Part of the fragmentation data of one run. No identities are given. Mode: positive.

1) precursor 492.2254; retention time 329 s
123.0404 ... 3
133.0665 ... 8
136.0612 ... 39
137.0608 ... 4
151.0393 ... 3
157.0095 ... 4
161.0623 ... 3
163.0770 ... 6
164.0809 ... 3
165.0917 ... 14
193.0853 ... 100
194.0891 ... 21
298.1285 ... 9
492.2277 ... 3

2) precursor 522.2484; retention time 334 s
105.0709 ... 3
118.0850 ... 5
131.0480 ... 3
133.0655 ... 7
150.0692 ... 4
161.0605 ... 3
163.0746 ... 4
165.0910 ... 17
177.0527 ... 4
181.0841 ... 3
193.0863 ... 100
194.0890 ... 16
209.0802 ... 4
509.2173 ... 3

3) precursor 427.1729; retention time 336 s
123.0431 ... 3
133.0641 ... 3
155.0685 ... 3
167.0701 ... 17
168.0726 ... 5
169.0770 ... 3
173.0960 ... 3
181.0491 ... 3
181.0851 ... 2
195.1022 ... 3
201.0905 ... 4
202.0947 ... 3
203.0964 ... 3
427.1718 ... 100

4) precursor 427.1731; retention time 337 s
133.0628 ... 2
155.0725 ... 2
167.0699 ... 15
168.0725 ... 4
173.0994 ... 3
181.0865 ... 4
183.0652 ... 3
189.0899 ... 2
193.0860 ... 2
195.0996 ... 4
201.0904 ... 6
202.0955 ... 3
398.0919 ... 2
427.1724 ... 100

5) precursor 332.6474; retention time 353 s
133.0642 ... 12
193.0513 ... 15
193.0854 ... 40
200.0413 ... 12
202.0562 ... 32
207.0490 ... 28
208.0569 ... 14
216.0538 ... 76
222.0742 ... 23
224.0663 ... 23
231.0774 ... 100
253.0372 ... 10
254.0458 ... 9
272.0558 ... 20

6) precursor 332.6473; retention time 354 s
147.0438 ... 10
193.0517 ... 18
193.0851 ... 36
200.0425 ... 11
202.0568 ... 33
207.0506 ... 26
208.0570 ... 12
216.0543 ... 79
222.0733 ... 21
224.0668 ... 25
231.0777 ... 100
253.0399 ... 10
254.0455 ... 13
272.0558 ... 16

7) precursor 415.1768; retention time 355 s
133.0629 ... 17
150.0668 ... 11
161.0600 ... 8
162.0660 ... 10
163.0743 ... 9
165.0902 ... 15
193.0859 ... 100
194.0920 ... 19
268.0603 ... 18
283.0862 ... 15
286.0720 ... 14
301.0946 ... 12
323.1270 ... 34
324.1288 ... 13

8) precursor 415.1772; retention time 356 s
133.0627 ... 16
137.0592 ... 22
163.0752 ... 16
165.0908 ... 13
179.0691 ... 18
181.0860 ... 12
193.0854 ... 100
194.0922 ... 25
268.0627 ... 32
272.0558 ... 14
283.0835 ... 17
286.0730 ... 29
301.0967 ... 15
323.1255 ... 15

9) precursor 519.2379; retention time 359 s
137.0597 ... 8
143.0853 ... 12
151.0751 ... 7
171.0803 ... 29
181.0859 ... 11
188.0832 ... 15
189.0902 ... 16
203.1065 ... 100
204.1098 ... 15
325.1436 ... 8
343.1541 ... 15
365.1754 ... 8
490.1987 ... 8
519.2378 ... 39

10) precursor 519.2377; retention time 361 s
137.0594 ... 10
143.0848 ... 12
151.0746 ... 10
171.0803 ... 31
181.0861 ... 14
188.0828 ... 13
189.0907 ... 18
203.1061 ... 100
204.1095 ... 17
325.1436 ... 8
343.1547 ... 14
365.1749 ... 7
490.1983 ... 8
519.2371 ... 40

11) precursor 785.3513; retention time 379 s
193.0859 ... 13
194.0897 ... 6
216.0756 ... 16
217.0807 ... 4
395.1476 ... 6
397.1624 ... 100
398.1664 ... 26
399.1684 ... 4

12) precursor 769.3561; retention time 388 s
163.0750 ... 8
164.0787 ... 3
186.0649 ... 6
193.0853 ... 2
195.1010 ... 3
203.1062 ... 6
204.1092 ... 3
381.1674 ... 100
382.1704 ... 24
383.1744 ... 4
411.1778 ... 81
412.1809 ... 20
413.1829 ... 3
767.3406 ... 2

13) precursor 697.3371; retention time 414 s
151.0753 ... 10
165.0909 ... 15
193.0858 ... 44
194.0894 ... 5
202.0986 ... 10
217.1223 ... 100
218.1261 ... 16
221.1174 ... 10
299.1280 ... 11
313.1436 ... 13
501.2277 ... 8
502.2344 ... 9
503.2433 ... 77
504.2467 ... 27

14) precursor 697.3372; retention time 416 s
151.0748 ... 10
165.0909 ... 16
193.0857 ... 45
202.0987 ... 10
217.1222 ... 100
218.1259 ... 17
221.1171 ... 11
299.1277 ... 10
313.1435 ... 13
337.1436 ... 6
501.2275 ... 15
502.2342 ... 15
503.2428 ... 73
504.2466 ... 24

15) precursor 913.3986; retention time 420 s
193.0859 ... 100
194.0893 ... 17
195.0915 ... 2
371.1853 ... 3
393.1680 ... 17
394.1714 ... 4
423.1785 ... 11
424.1816 ... 3
453.1884 ... 20
454.1923 ... 5
483.1998 ... 16
484.2025 ... 4

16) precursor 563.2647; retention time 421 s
151.0752 ... 11
165.0909 ... 13
193.0858 ... 9
217.0857 ... 16
299.0915 ... 28
300.0946 ... 5
314.1148 ... 100
315.1184 ... 21
323.1275 ... 5
324.1352 ... 8
340.1307 ... 7
355.1548 ... 32
356.1573 ... 8
381.1694 ... 5

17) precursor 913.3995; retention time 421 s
193.0858 ... 100
194.0892 ... 16
195.0917 ... 2
371.1846 ... 2
393.1674 ... 17
394.1706 ... 4
423.1780 ... 11
424.1812 ... 3
453.1884 ... 19
454.1918 ... 5
483.1990 ... 16
484.2027 ... 4

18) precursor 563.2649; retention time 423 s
151.0744 ... 11
161.0588 ... 6
165.0906 ... 18
193.0859 ... 17
217.0858 ... 17
299.0912 ... 29
314.1149 ... 100
315.1187 ... 21
324.1358 ... 10
340.1314 ... 7
355.1534 ... 36
356.1569 ... 8
370.1747 ... 5
381.1695 ... 6

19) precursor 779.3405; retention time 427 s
163.0748 ... 31
164.0786 ... 3
193.0857 ... 100
194.0887 ... 13
203.1060 ... 9
208.1096 ... 10
209.1168 ... 16
349.1404 ... 10
371.1848 ... 9
393.1672 ... 35
394.1694 ... 9
425.1931 ... 6
453.1884 ... 36
454.1912 ... 9

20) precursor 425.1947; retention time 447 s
168.0779 ... 8
177.0910 ... 3
178.0983 ... 15
179.1029 ... 3
181.0855 ... 16
182.0887 ... 4
194.0936 ... 18
195.0958 ... 3
209.1173 ... 100
210.1204 ... 20
211.1224 ... 3
216.0768 ... 5
218.0916 ... 20
219.0977 ... 3

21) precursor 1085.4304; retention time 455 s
377.1363 ... 100
378.1397 ... 23
379.1421 ... 3
395.1466 ... 16
396.1502 ... 4

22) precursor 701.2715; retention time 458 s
163.0760 ... 4
203.1067 ... 3
325.1436 ... 3
347.1253 ... 54
348.1295 ... 12
355.1534 ... 4
356.1583 ... 5
357.1617 ... 3
365.1348 ... 6
377.1362 ... 100
378.1387 ... 23
379.1440 ... 3
395.1464 ... 16
396.1504 ... 4

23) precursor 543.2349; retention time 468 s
93.0685 ... 3
109.1003 ... 13
151.1100 ... 10
165.0933 ... 4
175.0373 ... 19
186.0643 ... 11
193.0859 ... 60
194.0890 ... 7
201.0530 ... 4
216.0759 ... 100
217.0801 ... 15
234.0883 ... 4
397.1618 ... 14
543.2414 ... 5

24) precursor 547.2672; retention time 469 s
120.0553 ... 4
175.0363 ... 100
176.0395 ... 11
193.0849 ... 20
216.0757 ... 74
217.0798 ... 18
353.1722 ... 20
354.1754 ... 8
396.1551 ... 6
397.1631 ... 63
398.1682 ... 14
399.1705 ... 5
413.1593 ... 7
547.2673 ... 67

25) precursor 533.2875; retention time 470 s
176.0447 ... 5
193.0850 ... 3
201.0520 ... 5
203.0691 ... 7
216.0757 ... 76
217.0814 ... 23
218.0837 ... 3
321.1813 ... 4
339.1935 ... 13
340.1963 ... 4
515.2803 ... 12
516.2747 ... 3
531.2679 ... 3
533.2878 ... 100

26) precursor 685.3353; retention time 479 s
123.0437 ... 38
149.0609 ... 28
161.0561 ... 12
163.0746 ... 33
165.0908 ... 11
187.0752 ... 10
249.1487 ... 28
273.1094 ... 14
285.1119 ... 22
397.1997 ... 39
398.2002 ... 12
503.2458 ... 20
521.2526 ... 100
522.2570 ... 38

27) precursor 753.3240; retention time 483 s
175.0363 ... 89
176.0405 ... 6
193.0855 ... 10
194.0904 ... 4
216.0754 ... 100
217.0815 ... 10
229.0825 ... 4
234.0861 ... 5
381.1299 ... 8
382.1344 ... 4
396.1526 ... 11
397.1614 ... 16
398.1640 ... 6
753.3243 ... 38

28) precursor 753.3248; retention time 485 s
175.0362 ... 57
176.0403 ... 10
193.0863 ... 13
215.0650 ... 6
216.0763 ... 100
217.0798 ... 16
229.0836 ... 7
381.1317 ... 10
395.1514 ... 5
396.1549 ... 12
397.1606 ... 25
398.1648 ... 6
437.1898 ... 4
753.3279 ... 57

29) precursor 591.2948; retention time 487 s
120.0529 ... 4
186.0703 ... 5
190.0970 ... 5
193.0860 ... 21
201.0511 ... 5
216.0755 ... 64
217.0780 ... 11
231.1046 ... 5
397.1985 ... 15
415.2087 ... 5
441.1880 ... 7
591.2946 ... 100

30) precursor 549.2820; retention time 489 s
163.0752 ... 4
193.0869 ... 5
194.0919 ... 4
215.0704 ... 3
216.0756 ... 50
217.0763 ... 5
234.0850 ... 4
368.1971 ... 9
369.1981 ... 4
413.1594 ... 35
414.1628 ... 11
547.2575 ... 4
549.2819 ... 100

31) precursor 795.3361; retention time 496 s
186.0643 ... 15
193.0861 ... 100
194.0881 ... 18
216.0753 ... 59
217.0438 ... 6
217.0804 ... 5
234.0839 ... 3
378.1440 ... 13
379.1515 ... 15
438.1645 ... 6
439.1704 ... 7
440.1712 ... 5
441.1875 ... 4
795.3391 ... 10

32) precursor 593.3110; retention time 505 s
109.1006 ... 4
216.0751 ... 41
217.0796 ... 13
457.1836 ... 48
458.1898 ... 14
591.2971 ... 20
593.3098 ... 100

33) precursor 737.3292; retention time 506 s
186.0641 ... 4
187.0713 ... 3
193.0883 ... 4
194.0893 ... 4
216.0753 ... 94
217.0793 ... 13
234.0853 ... 3
379.0743 ... 3
379.1517 ... 100
380.1577 ... 58
381.1625 ... 16
397.1649 ... 2
411.1874 ... 3
737.3298 ... 49

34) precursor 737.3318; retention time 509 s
186.0668 ... 4
193.0876 ... 4
216.0332 ... 4
216.0749 ... 76
217.0786 ... 11
379.1508 ... 100
380.1557 ... 64
381.1632 ... 17
411.1719 ... 5
737.3336 ... 39

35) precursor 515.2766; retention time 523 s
177.0926 ... 4
186.0665 ... 6
201.0501 ... 7
216.0438 ... 5
216.0753 ... 100
217.0804 ... 19
299.2066 ... 6
300.2090 ... 4
301.2046 ... 4
321.1810 ... 25
322.1821 ... 5
515.2753 ... 68

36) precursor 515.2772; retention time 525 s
137.0607 ... 5
151.0736 ... 5
176.0409 ... 4
186.0610 ... 3
201.0527 ... 6
216.0756 ... 100
217.0817 ... 28
234.0857 ... 4
321.1804 ... 11
322.1825 ... 3
515.2768 ... 60

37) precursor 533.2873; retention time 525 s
186.0630 ... 11
201.0553 ... 6
216.0764 ... 100
217.0788 ... 34
395.1465 ... 4
397.1629 ... 54
398.1684 ... 13
531.2792 ... 5
533.2878 ... 100

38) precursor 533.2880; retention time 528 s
176.0470 ... 2
201.0542 ... 3
203.0687 ... 3
216.0753 ... 84
217.0805 ... 15
234.0845 ... 4
397.1623 ... 100
398.1669 ... 20
399.1672 ... 3
533.2870 ... 62

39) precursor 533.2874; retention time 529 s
201.0520 ... 4
213.0863 ... 2
216.0755 ... 82
217.0803 ... 15
218.0824 ... 2
234.0866 ... 3
397.1627 ... 100
398.1652 ... 23
399.1696 ... 3
533.2880 ... 67

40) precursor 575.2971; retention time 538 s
133.0662 ... 3
163.0766 ... 2
165.0886 ... 3
186.0653 ... 34
187.0683 ... 3
193.0857 ... 47
194.0878 ... 4
201.0503 ... 4
216.0753 ... 100
217.0799 ... 10
234.0894 ... 3
379.1497 ... 9
380.1516 ... 3
441.1856 ... 3

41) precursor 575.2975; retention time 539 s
81.0693 ... 3
124.0501 ... 3
137.1340 ... 3
165.0912 ... 5
186.0641 ... 37
187.0700 ... 4
193.0862 ... 58
194.0898 ... 6
201.0544 ... 2
216.0761 ... 100
217.0787 ... 19
234.0820 ... 3
379.1522 ... 10
397.1504 ... 3

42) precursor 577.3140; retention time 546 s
176.0458 ... 4
186.0689 ... 4
193.0874 ... 5
201.0535 ... 4
213.0920 ... 5
216.0759 ... 100
217.0795 ... 22
383.2211 ... 7
441.1882 ... 81
442.1916 ... 25
443.1944 ... 6
577.3138 ... 98

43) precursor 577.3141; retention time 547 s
176.0447 ... 5
193.0833 ... 4
201.0523 ... 6
203.0698 ... 3
213.0867 ... 3
216.0750 ... 100
217.0804 ... 18
218.0878 ... 2
231.0994 ... 3
234.0847 ... 3
441.1889 ... 97
442.1920 ... 28
443.1979 ... 4
577.3140 ... 95

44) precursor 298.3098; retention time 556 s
256.2609 ... 22
298.3103 ... 100

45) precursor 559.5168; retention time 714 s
559.3855 ... 4
559.5169 ... 100

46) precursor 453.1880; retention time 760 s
133.0631 ... 10
150.0646 ... 9
151.0750 ... 6
161.0613 ... 13
163.0723 ... 7
165.0919 ... 31
178.1009 ... 7
193.0864 ... 100
194.0896 ... 23
393.1719 ... 5

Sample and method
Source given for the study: food metagenome
Acquired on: maXis
Material: Nutmeg_dried
Food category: food_source_plant
Method: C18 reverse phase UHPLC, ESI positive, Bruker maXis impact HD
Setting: solid material, frozen
Extract: ethanol-water (19:1)
Dataset: GFOP - Food - Beverage - Data set 1
